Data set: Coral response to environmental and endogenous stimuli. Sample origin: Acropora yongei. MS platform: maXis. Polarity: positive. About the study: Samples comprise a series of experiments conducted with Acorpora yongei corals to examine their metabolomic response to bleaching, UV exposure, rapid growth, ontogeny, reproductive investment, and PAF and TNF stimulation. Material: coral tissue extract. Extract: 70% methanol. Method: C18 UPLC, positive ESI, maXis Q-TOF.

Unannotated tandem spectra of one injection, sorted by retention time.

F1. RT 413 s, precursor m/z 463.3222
    186.086; 1000
    280.910; 635
    311.364; 582
    321.200; 556
    265.967; 539
    217.049; 530
    235.132; 530
    182.055; 522
    296.868; 513
    152.047; 469
    407.325; 452
    408.969; 443
    343.809; 435
    181.082; 426
    123.082; 417
    449.228; 417
    370.922; 409
    461.288; 400
    302.179; 391
    158.958; 374
    402.188; 365
    461.261; 365

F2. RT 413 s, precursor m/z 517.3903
    104.105; 1000
    304.161; 686
    193.082; 674
    261.144; 651
    457.831; 651
    288.202; 639
    213.109; 616
    378.794; 593
    203.024; 581
    217.149; 581
    319.152; 581
    347.260; 581
    420.279; 570
    349.188; 546
    266.903; 535
    419.293; 535
    306.254; 523
    324.156; 523
    483.344; 523
    293.200; 512
    329.871; 488
    458.283; 488

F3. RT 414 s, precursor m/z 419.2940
    417.278; 1000
    359.261; 850
    360.230; 758
    267.941; 724
    233.925; 712
    287.118; 701
    305.889; 644
    305.106; 632
    309.127; 609
    399.180; 609
    123.040; 598
    336.417; 598
    261.765; 586
    307.196; 575
    230.130; 563
    322.210; 551
    359.215; 551
    239.107; 540
    241.931; 506
    127.111; 494
    165.022; 494
    361.239; 483

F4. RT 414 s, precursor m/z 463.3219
    251.036; 1000
    294.321; 812
    262.922; 800
    348.865; 788
    329.243; 729
    437.199; 718
    191.185; 682
    291.234; 682
    349.218; 682
    388.293; 671
    111.120; 647
    237.169; 647
    283.123; 647
    302.889; 647
    141.065; 635
    249.116; 635
    415.828; 635
    156.086; 624
    323.949; 612
    347.135; 612
    174.139; 600
    259.093; 600

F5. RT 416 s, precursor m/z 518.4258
    104.107; 1000
    132.104; 224
    516.327; 164
    421.994; 159
    104.073; 148
    419.325; 146
    464.297; 129
    451.140; 127
    294.927; 122
    168.933; 118
    461.188; 118
    178.105; 115
    237.101; 115
    429.340; 115
    243.046; 113
    263.138; 111
    488.046; 109
    107.981; 106
    221.106; 106
    341.304; 106
    175.059; 102
    265.098; 102

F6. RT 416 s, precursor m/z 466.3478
    294.314; 1000
    312.328; 690
    313.339; 277
    355.082; 248
    98.984; 230
    368.886; 221
    295.320; 203
    337.173; 195
    463.336; 192
    360.373; 186
    312.876; 174
    155.008; 171
    200.204; 168
    406.285; 168
    133.099; 165
    175.156; 165
    172.119; 156
    365.126; 153
    392.292; 153
    134.997; 150
    311.234; 150
    449.333; 150

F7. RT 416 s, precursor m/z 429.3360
    311.296; 1000
    351.068; 632
    312.302; 560
    133.103; 536
    266.896; 504
    168.055; 480
    315.152; 472
    123.082; 424
    427.351; 416
    306.888; 400
    275.899; 392
    304.171; 384
    163.929; 368
    158.968; 360
    339.211; 360
    356.838; 336
    285.058; 328
    295.169; 320
    151.145; 312
    371.152; 304
    173.082; 296
    215.054; 296

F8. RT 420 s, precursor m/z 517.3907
    205.200; 1000
    381.204; 975
    459.277; 697
    269.138; 684
    291.227; 621
    458.816; 621
    425.026; 608
    515.350; 570
    347.216; 557
    455.344; 557
    471.271; 557
    163.077; 532
    387.834; 532
    395.843; 532
    454.788; 519
    307.904; 507
    191.064; 494
    207.137; 494
    445.326; 494
    132.104; 481
    515.049; 481
    463.290; 456

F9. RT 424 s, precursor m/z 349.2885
    123.080; 1000
    179.144; 737
    293.208; 605
    124.084; 366
    109.062; 237
    135.002; 148
    219.132; 146
    111.090; 139
    133.100; 139
    159.113; 134
    221.184; 134
    95.088; 131
    119.085; 131
    163.110; 131
    137.091; 127
    165.085; 127
    303.266; 127
    108.086; 122
    247.876; 122
    267.156; 122
    275.195; 122
    91.057; 120

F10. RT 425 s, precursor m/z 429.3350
    313.139; 1000
    226.958; 970
    256.940; 970
    245.092; 897
    389.269; 897
    129.104; 868
    258.874; 779
    311.293; 779
    179.089; 764
    319.226; 764
    352.819; 764
    294.899; 750
    151.005; 691
    210.903; 691
    334.856; 691
    239.097; 677
    153.054; 662
    304.081; 662
    303.283; 632
    359.021; 632
    251.240; 617
    406.802; 573

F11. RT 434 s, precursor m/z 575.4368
    200.951; 1000
    346.249; 907
    573.383; 756
    519.344; 732
    331.206; 639
    321.135; 616
    303.149; 581
    325.178; 581
    349.236; 581
    223.095; 570
    427.787; 547
    472.792; 535
    432.886; 512
    509.109; 512
    277.226; 500
    417.249; 476
    323.111; 465
    410.871; 465
    529.274; 465
    535.285; 442
    430.855; 430
    533.347; 430

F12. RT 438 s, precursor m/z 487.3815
    362.167; 1000
    384.042; 932
    107.969; 838
    315.108; 838
    333.129; 811
    300.866; 730
    326.223; 716
    344.884; 689
    374.815; 676
    296.868; 662
    185.008; 648
    382.861; 635
    153.092; 622
    133.062; 595
    429.246; 581
    240.914; 554
    485.364; 554
    359.147; 540
    171.069; 513
    327.872; 487
    413.809; 487
    245.039; 419

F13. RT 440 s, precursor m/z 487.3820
    367.189; 1000
    385.190; 557
    376.187; 489
    313.361; 466
    366.801; 458
    235.131; 450
    215.196; 435
    306.247; 428
    263.050; 397
    351.202; 382
    237.113; 374
    364.848; 366
    368.198; 366
    236.127; 359
    322.005; 344
    401.270; 344
    446.254; 328
    369.203; 313
    419.157; 313
    249.929; 305
    441.311; 298
    312.914; 282

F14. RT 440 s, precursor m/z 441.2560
    258.916; 1000
    189.014; 813
    230.132; 813
    123.037; 747
    321.199; 747
    349.879; 733
    195.137; 720
    163.071; 693
    426.219; 680
    204.906; 667
    285.125; 653
    232.924; 626
    379.208; 626
    305.085; 613
    308.861; 613
    282.031; 600
    315.157; 600
    352.146; 600
    255.160; 586
    383.210; 586
    257.870; 573
    237.101; 560

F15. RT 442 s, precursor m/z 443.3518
    223.094; 1000
    323.231; 986
    299.200; 778
    342.842; 778
    331.147; 764
    441.217; 722
    441.274; 680
    255.119; 667
    313.822; 667
    236.929; 639
    367.163; 625
    388.162; 611
    304.886; 555
    312.301; 555
    220.939; 514
    171.006; 486
    259.082; 472
    263.141; 403
    387.284; 403
    385.192; 361
    284.070; 236
    311.324; 222

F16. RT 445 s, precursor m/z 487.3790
    375.134; 1000
    239.054; 793
    175.072; 780
    339.831; 780
    315.111; 756
    107.966; 720
    271.277; 695
    214.916; 646
    402.830; 634
    445.178; 634
    307.150; 622
    167.027; 610
    271.084; 598
    232.933; 586
    280.916; 586
    335.136; 586
    372.176; 549
    210.083; 537
    485.292; 537
    293.162; 524
    353.840; 512
    274.944; 500

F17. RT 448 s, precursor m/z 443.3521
    398.276; 1000
    383.170; 968
    158.799; 952
    195.142; 921
    230.932; 873
    164.909; 857
    263.098; 857
    240.079; 825
    212.942; 793
    353.225; 793
    90.973; 777
    195.094; 714
    220.941; 714
    253.880; 714
    350.258; 714
    303.903; 635
    381.241; 635
    372.198; 587
    259.062; 571
    295.143; 571
    375.276; 571
    439.897; 571

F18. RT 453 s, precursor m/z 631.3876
    145.099; 1000
    237.161; 963
    121.101; 857
    319.202; 836
    211.150; 745
    157.100; 719
    133.100; 653
    125.098; 639
    163.112; 617
    225.159; 580
    309.173; 529
    553.326; 518
    149.096; 511
    197.133; 489
    171.113; 438
    215.139; 416
    290.209; 401
    167.104; 380
    173.132; 376
    121.065; 372
    175.111; 369
    263.144; 361

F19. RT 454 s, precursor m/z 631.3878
    211.146; 1000
    149.096; 929
    553.330; 750
    199.111; 682
    237.166; 617
    212.155; 578
    145.103; 559
    197.130; 510
    149.059; 490
    121.062; 484
    147.084; 480
    121.100; 468
    173.135; 451
    183.116; 451
    275.176; 442
    317.188; 442
    277.157; 432
    157.100; 428
    163.111; 425
    209.127; 416
    225.163; 416
    119.087; 380

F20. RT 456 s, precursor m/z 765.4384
    653.352; 1000
    654.357; 458
    270.986; 247
    561.305; 237
    383.200; 224
    593.345; 207
    424.907; 176
    635.362; 176
    325.160; 169
    636.386; 159
    653.540; 153
    575.309; 149
    608.753; 149
    215.098; 139
    720.985; 136
    763.424; 136
    684.772; 129
    451.293; 125
    135.051; 122
    609.372; 122
    184.072; 119
    653.413; 115

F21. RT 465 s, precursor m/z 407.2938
    281.178; 1000
    295.148; 858
    149.024; 454
    328.910; 454
    214.917; 418
    277.187; 418
    149.092; 404
    213.114; 404
    233.146; 397
    386.894; 397
    104.108; 390
    108.058; 390
    405.295; 390
    184.883; 376
    135.004; 355
    273.077; 348
    127.111; 319
    294.893; 319
    157.084; 312
    296.157; 305
    111.076; 298
    244.930; 298

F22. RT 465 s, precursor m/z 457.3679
    224.936; 1000
    370.233; 1000
    295.197; 941
    317.196; 912
    252.912; 882
    441.245; 853
    455.301; 824
    221.117; 809
    251.124; 794
    165.091; 779
    119.027; 765
    121.100; 706
    140.987; 632
    351.206; 632
    387.238; 632
    331.224; 603
    383.219; 574
    179.100; 544
    242.086; 544
    389.168; 544
    313.209; 470
    199.065; 426

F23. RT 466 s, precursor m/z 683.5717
    353.267; 1000
    354.269; 174
    355.269; 105
    181.090; 62
    133.087; 57
    352.715; 57
    149.026; 56
    302.895; 49
    357.150; 49
    334.889; 48
    158.962; 47
    226.949; 45
    231.142; 45
    356.139; 45
    435.166; 45
    262.918; 44
    290.215; 43
    346.008; 43
    353.182; 42
    439.219; 42
    335.053; 41
    107.964; 39

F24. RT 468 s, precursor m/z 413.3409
    367.194; 1000
    191.063; 363
    333.226; 311
    313.208; 290
    149.019; 285
    350.136; 285
    183.029; 280
    235.138; 280
    229.056; 275
    349.224; 275
    197.082; 264
    150.138; 259
    215.062; 259
    295.183; 259
    386.205; 259
    140.956; 238
    291.057; 228
    301.135; 228
    297.204; 223
    351.217; 212
    354.230; 207
    260.941; 197

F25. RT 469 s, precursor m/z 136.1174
    121.088; 1000
    120.080; 378
    122.090; 145
    92.058; 130
    107.067; 124
    134.094; 114
    106.065; 112
    122.035; 49
    119.161; 47

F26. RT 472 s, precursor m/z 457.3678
    319.148; 1000
    253.092; 811
    368.231; 811
    367.160; 716
    265.098; 702
    311.188; 649
    180.108; 635
    444.696; 635
    175.075; 595
    324.127; 514
    326.899; 500
    350.815; 473
    450.084; 446
    455.314; 446
    437.286; 419
    322.857; 405
    326.162; 311
    390.787; 270
    455.216; 270

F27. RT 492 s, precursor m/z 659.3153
    421.222; 1000
    561.384; 1000
    226.958; 940
    586.225; 926
    450.316; 866
    184.056; 850
    200.945; 791
    427.346; 731
    231.102; 686
    294.899; 686
    372.902; 686
    593.300; 642
    343.078; 612
    259.922; 582
    373.887; 567
    643.468; 552
    246.887; 522
    355.118; 507
    616.772; 507
    657.462; 507
    327.154; 492
    657.360; 492

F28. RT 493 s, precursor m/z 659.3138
    457.848; 1000
    226.946; 925
    389.313; 895
    321.153; 836
    383.270; 836
    107.964; 806
    301.215; 806
    217.125; 791
    367.164; 731
    292.192; 717
    354.826; 702
    392.855; 627
    498.797; 627
    395.332; 567
    281.878; 523
    412.862; 508
    529.851; 508
    631.715; 508
    362.890; 492
    425.961; 492
    203.058; 478
    450.874; 478

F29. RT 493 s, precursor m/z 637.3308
    581.243; 1000
    525.191; 323
    226.950; 293
    582.235; 271
    525.179; 252
    309.274; 248
    251.130; 232
    296.114; 197
    248.883; 184
    169.039; 174
    147.116; 161
    326.159; 161
    451.263; 161
    477.142; 161
    436.400; 158
    394.095; 152
    449.131; 152
    393.088; 148
    340.933; 142
    352.222; 142
    635.372; 142
    337.019; 135

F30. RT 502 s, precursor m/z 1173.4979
    587.229; 1000
    588.234; 439
    589.237; 160
    587.652; 79
    590.252; 67
    521.237; 53
    994.708; 53
    1067.823; 53
    971.034; 52
    442.675; 46
    587.532; 46
    226.945; 45
    430.914; 44
    453.239; 39
    590.934; 38
    1019.783; 35
    957.589; 34
    586.591; 32
    1139.967; 32
    437.207; 28
    591.586; 28
    928.595; 25

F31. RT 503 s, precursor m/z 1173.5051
    587.230; 1000
    588.236; 646
    587.319; 170
    589.238; 170
    1001.851; 140
    1002.916; 122
    1084.845; 115
    226.945; 103
    1052.285; 85
    913.580; 81
    590.241; 78
    725.437; 78
    251.155; 76
    555.191; 76
    1037.579; 76
    591.000; 73
    1038.605; 73
    381.300; 67
    586.403; 64
    928.723; 62
    274.905; 60
    1036.726; 60

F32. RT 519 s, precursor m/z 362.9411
    226.951; 1000
    158.963; 898
    361.171; 504
    140.968; 473
    331.253; 473
    286.138; 441
    280.027; 433
    361.212; 433
    315.150; 409
    179.074; 386
    244.025; 378
    230.066; 339
    149.023; 323
    301.142; 323
    161.017; 307
    361.247; 268
    316.859; 260
    189.019; 244
    361.118; 244
    361.299; 236
    263.164; 213
    277.173; 213

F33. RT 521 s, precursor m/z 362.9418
    158.962; 1000
    361.242; 543
    149.021; 217
    225.165; 201
    237.107; 181
    305.210; 171
    226.953; 155
    251.186; 151
    277.150; 151
    289.178; 151
    343.317; 148
    231.063; 145
    263.202; 138
    276.894; 135
    361.117; 135
    349.883; 132
    241.055; 112
    176.970; 102
    303.085; 89
    107.975; 82

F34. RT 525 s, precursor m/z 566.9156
    226.952; 1000
    158.962; 304
    309.179; 219
    207.137; 201
    565.153; 201
    485.420; 198
    135.080; 179
    333.215; 163
    434.908; 163
    564.391; 163
    279.194; 157
    142.950; 154
    386.228; 144
    499.357; 144
    536.795; 141
    217.950; 132
    278.899; 132
    293.936; 132
    255.125; 129
    372.161; 129
    509.166; 129
    525.302; 122

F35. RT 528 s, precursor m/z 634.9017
    226.951; 1000
    294.949; 321
    350.178; 152
    123.077; 147
    455.959; 144
    598.394; 144
    202.987; 141
    152.044; 139
    277.140; 139
    371.210; 136
    362.923; 127
    599.396; 125
    390.838; 122
    309.204; 119
    562.441; 119
    633.377; 119
    306.289; 116
    608.188; 116
    122.079; 111
    569.140; 111
    521.359; 108
    499.197; 105

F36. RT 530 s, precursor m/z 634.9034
    226.954; 1000
    465.249; 196
    525.840; 174
    123.046; 163
    313.866; 161
    294.937; 158
    582.775; 155
    218.944; 153
    484.127; 144
    227.958; 142
    370.186; 142
    430.954; 139
    281.133; 136
    488.908; 136
    158.961; 123
    290.904; 120
    334.900; 120
    381.297; 120
    554.315; 120
    568.323; 120
    599.912; 114
    383.885; 112

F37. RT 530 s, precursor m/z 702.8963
    226.951; 1000
    362.936; 461
    200.959; 218
    655.571; 202
    658.478; 189
    184.075; 179
    342.253; 173
    485.288; 163
    158.961; 157
    406.213; 157
    361.330; 154
    393.881; 144
    570.869; 144
    430.923; 141
    700.758; 141
    125.133; 138
    428.874; 138
    292.917; 128
    336.932; 125
    682.996; 122
    227.943; 112
    296.998; 109

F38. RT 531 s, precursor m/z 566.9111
    226.949; 1000
    158.964; 504
    159.971; 248
    427.857; 168
    393.218; 165
    175.958; 154
    327.169; 154
    532.364; 151
    565.354; 151
    433.254; 145
    252.871; 142
    477.238; 134
    335.224; 131
    107.083; 128
    208.132; 120
    364.883; 111
    222.970; 108
    165.055; 105
    314.861; 105
    502.881; 105
    562.790; 105
    499.264; 103

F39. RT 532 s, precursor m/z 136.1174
    121.088; 1000
    106.064; 444
    120.080; 296
    122.093; 209
    134.095; 143
    108.080; 76
    118.060; 70
    93.058; 69
    105.062; 69
    95.067; 66
    107.073; 66
    96.085; 65
    109.080; 51
    128.077; 51
    110.862; 43
    119.083; 43
    104.069; 41
    91.053; 22

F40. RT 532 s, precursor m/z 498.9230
    226.952; 1000
    158.964; 304
    294.937; 202
    497.237; 105
    161.057; 99
    165.086; 95
    159.988; 90
    227.961; 90
    181.090; 81
    365.252; 79
    154.011; 76
    239.097; 74
    370.868; 74
    497.289; 73
    477.846; 68
    279.151; 66
    481.233; 63
    424.861; 61
    362.943; 60
    327.832; 58
    430.933; 58
    497.353; 58

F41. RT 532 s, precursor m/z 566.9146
    226.951; 1000
    158.963; 581
    281.250; 176
    532.869; 173
    288.928; 164
    249.153; 155
    211.126; 140
    294.939; 137
    547.276; 137
    549.326; 137
    565.348; 137
    362.833; 131
    279.121; 125
    205.082; 122
    348.191; 122
    391.298; 119
    301.878; 107
    359.286; 107
    430.859; 104
    431.260; 89
    363.349; 74
    372.872; 74

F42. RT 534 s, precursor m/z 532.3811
    283.115; 1000
    293.298; 956
    330.915; 868
    395.734; 868
    329.072; 809
    529.844; 779
    529.340; 750
    197.979; 735
    243.937; 721
    529.404; 691
    530.397; 676
    200.954; 647
    262.950; 647
    327.824; 647
    335.219; 647
    397.236; 618
    263.916; 588
    289.181; 559
    292.916; 559
    456.710; 544
    262.927; 515
    398.892; 515

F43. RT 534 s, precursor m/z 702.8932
    226.950; 1000
    158.963; 626
    362.922; 248
    579.803; 195
    349.157; 186
    294.936; 182
    327.129; 182
    437.176; 170
    556.095; 164
    159.965; 157
    363.934; 154
    559.846; 154
    575.432; 154
    461.243; 148
    317.205; 135
    90.969; 132
    401.348; 132
    564.872; 129
    598.376; 126
    193.131; 116
    700.666; 110
    345.089; 107

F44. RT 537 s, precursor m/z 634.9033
    226.952; 1000
    90.977; 458
    158.963; 377
    226.997; 213
    227.946; 210
    313.855; 184
    436.171; 161
    474.940; 158
    362.915; 155
    572.401; 148
    494.809; 145
    263.128; 142
    307.946; 142
    450.181; 135
    294.940; 132
    403.190; 132
    432.919; 132
    152.069; 126
    323.225; 126
    325.156; 123
    362.863; 123
    430.921; 123

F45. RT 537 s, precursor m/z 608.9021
    200.952; 1000
    226.951; 274
    201.957; 243
    478.800; 203
    269.170; 189
    436.321; 182
    607.382; 182
    135.000; 176
    177.174; 169
    223.065; 162
    607.275; 162
    281.183; 155
    310.307; 155
    430.933; 155
    353.279; 152
    380.955; 152
    607.337; 152
    319.201; 149
    427.182; 149
    229.258; 142
    242.950; 139
    336.929; 139

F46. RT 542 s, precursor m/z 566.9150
    226.948; 1000
    158.963; 488
    174.958; 256
    292.963; 219
    156.946; 199
    240.921; 199
    153.054; 196
    362.866; 193
    227.948; 189
    173.097; 173
    267.123; 150
    341.284; 150
    357.013; 146
    90.975; 140
    228.955; 140
    499.310; 136
    213.183; 133
    322.172; 133
    457.820; 133
    329.244; 126
    565.340; 126
    347.136; 116

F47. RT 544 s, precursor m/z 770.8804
    226.950; 1000
    430.913; 493
    158.961; 307
    294.939; 258
    227.943; 199
    362.929; 190
    601.209; 180
    242.928; 177
    352.894; 170
    413.273; 160
    216.920; 154
    409.319; 154
    363.926; 150
    268.250; 147
    317.898; 147
    733.080; 147
    589.139; 134
    245.981; 131
    364.944; 127
    754.426; 127
    586.866; 124
    767.486; 124

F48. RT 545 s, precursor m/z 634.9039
    226.949; 1000
    227.953; 150
    278.104; 128
    158.967; 117
    273.115; 105
    362.924; 102
    363.948; 102
    322.116; 100
    570.492; 96
    426.889; 94
    463.910; 94
    515.242; 90
    183.066; 88
    249.140; 85
    395.011; 85
    419.247; 83
    243.940; 79
    423.213; 79
    200.999; 77
    465.167; 77
    375.257; 75
    294.865; 73

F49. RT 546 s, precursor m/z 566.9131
    226.952; 1000
    158.962; 301
    503.281; 225
    135.001; 208
    393.232; 201
    435.107; 183
    532.849; 183
    217.022; 173
    489.338; 173
    227.956; 163
    266.288; 163
    563.464; 152
    239.127; 149
    391.833; 149
    353.173; 138
    425.049; 131
    435.190; 131
    282.275; 118
    519.800; 111
    341.910; 107
    226.996; 80
    547.288; 69

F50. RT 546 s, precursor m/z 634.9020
    226.948; 1000
    158.963; 383
    227.948; 297
    633.126; 293
    233.109; 223
    264.126; 220
    377.245; 210
    293.131; 207
    313.128; 187
    178.118; 167
    584.466; 167
    594.196; 167
    362.928; 160
    632.368; 160
    279.154; 147
    493.237; 143
    228.953; 140
    252.895; 140
    632.470; 140
    404.909; 133
    298.914; 130
    292.858; 127

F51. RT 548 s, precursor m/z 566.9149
    226.951; 1000
    158.967; 249
    107.968; 201
    303.311; 147
    412.837; 145
    184.880; 142
    223.131; 142
    483.794; 140
    373.125; 137
    349.284; 135
    361.311; 129
    227.953; 114
    363.246; 114
    366.901; 109
    200.948; 107
    357.127; 104
    208.100; 96
    410.233; 94
    288.928; 91
    297.169; 91
    300.962; 91
    321.242; 89

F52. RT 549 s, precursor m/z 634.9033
    226.952; 1000
    158.964; 228
    633.345; 204
    330.188; 198
    307.191; 189
    201.962; 186
    450.860; 186
    294.933; 174
    381.284; 162
    277.171; 159
    431.172; 147
    378.913; 138
    278.141; 132
    362.918; 132
    605.451; 132
    459.987; 126
    351.250; 123
    413.088; 123
    227.958; 120
    465.287; 117
    529.762; 117
    633.159; 117

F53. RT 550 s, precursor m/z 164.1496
    135.104; 1000
    134.096; 825
    149.118; 266
    148.109; 258
    121.087; 249
    105.070; 186
    162.128; 170
    106.064; 164
    136.128; 162
    136.175; 148
    94.063; 140
    120.082; 140
    122.097; 123
    136.103; 121
    97.114; 115
    136.972; 107
    115.054; 99
    150.129; 88
    107.077; 85
    149.856; 63
    136.893; 52

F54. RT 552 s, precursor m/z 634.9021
    226.953; 1000
    158.964; 298
    226.981; 121
    275.127; 117
    346.320; 104
    202.164; 97
    295.119; 95
    546.449; 95
    129.058; 90
    495.094; 90
    129.988; 89
    333.246; 89
    566.832; 87
    135.081; 85
    193.086; 85
    360.069; 85
    277.211; 84
    362.932; 82
    363.928; 82
    123.040; 80
    175.146; 77
    307.238; 77

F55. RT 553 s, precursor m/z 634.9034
    226.953; 1000
    158.967; 279
    631.359; 122
    228.958; 117
    200.945; 105
    343.901; 105
    632.405; 105
    263.141; 98
    632.485; 92
    227.958; 90
    285.226; 90
    599.405; 90
    294.862; 88
    453.807; 88
    301.149; 86
    558.822; 86
    362.920; 84
    277.140; 82
    495.429; 82
    226.916; 78
    265.104; 78
    378.914; 78

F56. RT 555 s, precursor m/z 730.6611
    393.294; 1000
    226.952; 467
    394.299; 420
    158.967; 175
    394.255; 175
    404.924; 139
    452.378; 137
    580.268; 133
    395.302; 130
    359.213; 128
    369.209; 124
    103.024; 119
    521.925; 119
    352.893; 117
    396.304; 117
    603.429; 113
    336.919; 108
    365.133; 108
    205.096; 102
    257.032; 97
    321.915; 97
    544.911; 97

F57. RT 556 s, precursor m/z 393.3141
    149.021; 1000
    107.970; 125
    260.847; 112
    150.024; 109
    217.007; 96
    215.144; 81
    281.140; 76
    125.019; 74
    324.331; 64
    391.234; 59
    149.907; 55
    281.170; 55
    391.364; 39
    226.032; 29

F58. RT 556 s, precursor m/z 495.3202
    158.963; 1000
    226.953; 603
    493.322; 264
    294.042; 254
    480.494; 249
    158.998; 243
    247.093; 227
    200.959; 217
    415.343; 217
    413.270; 212
    305.133; 206
    323.103; 206
    427.321; 196
    90.977; 190
    290.907; 185
    433.220; 169
    213.009; 164
    427.272; 153
    489.475; 132
    62.944; 122
    172.127; 122

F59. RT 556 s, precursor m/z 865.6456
    495.301; 1000
    393.294; 378
    496.304; 332
    226.949; 184
    394.301; 139
    513.299; 137
    305.926; 121
    255.109; 112
    446.901; 105
    414.287; 103
    501.854; 103
    393.391; 98
    343.291; 94
    472.912; 93
    707.760; 89
    431.929; 86
    466.825; 86
    533.194; 82
    751.825; 82
    379.921; 80
    753.840; 80
    430.916; 78

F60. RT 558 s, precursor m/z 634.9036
    226.951; 1000
    158.964; 203
    294.937; 125
    227.959; 117
    263.123; 109
    143.083; 95
    333.201; 72
    391.380; 71
    632.534; 68
    221.113; 67
    278.125; 67
    632.334; 65
    277.178; 63
    387.183; 63
    569.428; 61
    109.061; 60
    265.104; 60
    341.167; 59
    264.130; 57
    362.916; 56
    393.289; 56
    444.372; 56
